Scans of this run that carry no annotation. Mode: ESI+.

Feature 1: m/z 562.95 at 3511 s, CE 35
strong (>30%): 544.072 496.812 477.476 526.164 441.232 339.193 545.113 459.002 517.587 470.980
medium (5-30%): 512.562 296.972 428.785 402.377 365.052 501.922 432.173 376.227

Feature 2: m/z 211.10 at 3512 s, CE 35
strong (>30%): 192.950
medium (5-30%): 155.054 175.123 183.046 169.062 165.140 167.112 179.090 150.936 136.821 152.950
weak (<5%): 149.064 194.194 146.890 84.989 134.952 125.018

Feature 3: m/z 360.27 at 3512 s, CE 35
strong (>30%): 342.157 283.204 144.985 343.096 301.196 324.192
medium (5-30%): 181.039 199.081 329.166 325.242 163.070 271.156 211.009 156.882 303.325 237.082 333.248 321.986

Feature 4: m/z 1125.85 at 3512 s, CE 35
strong (>30%): 814.875 803.648 997.814 764.875
medium (5-30%): 672.553

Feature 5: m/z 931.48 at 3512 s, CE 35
strong (>30%): 671.675 850.862 884.800
medium (5-30%): 847.171

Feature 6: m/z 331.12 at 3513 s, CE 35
strong (>30%): 253.008 225.170 299.108 238.101 281.111 313.240 271.136 211.147 284.136
medium (5-30%): 210.162 243.164 221.100 254.158 193.050 303.172 239.209 182.831 285.094

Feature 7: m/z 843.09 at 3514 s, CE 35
strong (>30%): 807.091 453.117 579.352 570.109 797.334 824.901
medium (5-30%): 811.516 618.896 835.173 620.409

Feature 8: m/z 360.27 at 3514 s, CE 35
strong (>30%): 301.194 341.814 283.186 144.920 199.043 324.350 325.287
medium (5-30%): 181.104 271.271 163.078 333.215 300.324 329.148 311.248 289.187 339.672 161.038 319.206

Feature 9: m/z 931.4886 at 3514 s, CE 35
strong (>30%): 624.549 913.374 420.937 874.735 802.147 513.878 828.787 561.485
medium (5-30%): 593.709 769.555 763.682 671.506 306.174 833.270

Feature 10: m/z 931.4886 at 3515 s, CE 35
strong (>30%): 885.722 917.212 902.264 912.177 887.984
medium (5-30%): 671.589 773.488 602.353 914.505 615.484 760.962 862.629 864.711 562.303 620.187

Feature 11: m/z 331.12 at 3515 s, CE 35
strong (>30%): 299.203 225.070 253.043 238.120 313.276 281.058 271.172 211.199 256.119 243.157
medium (5-30%): 285.084 316.160 239.123 284.100 210.167 303.256 288.134 223.125

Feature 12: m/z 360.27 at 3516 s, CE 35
strong (>30%): 301.050 342.158 163.127 144.962 283.234 181.079 324.845
medium (5-30%): 199.086 343.021 329.105 217.099 311.060 224.875 315.335 251.111 257.058 271.235 290.230

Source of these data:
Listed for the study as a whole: food metagenome, blank sample
Instrument: LTQ-FT (Thermo Fisher Scientific)
This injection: organism: food metagenome; food: Pork sausage Vienna
Title: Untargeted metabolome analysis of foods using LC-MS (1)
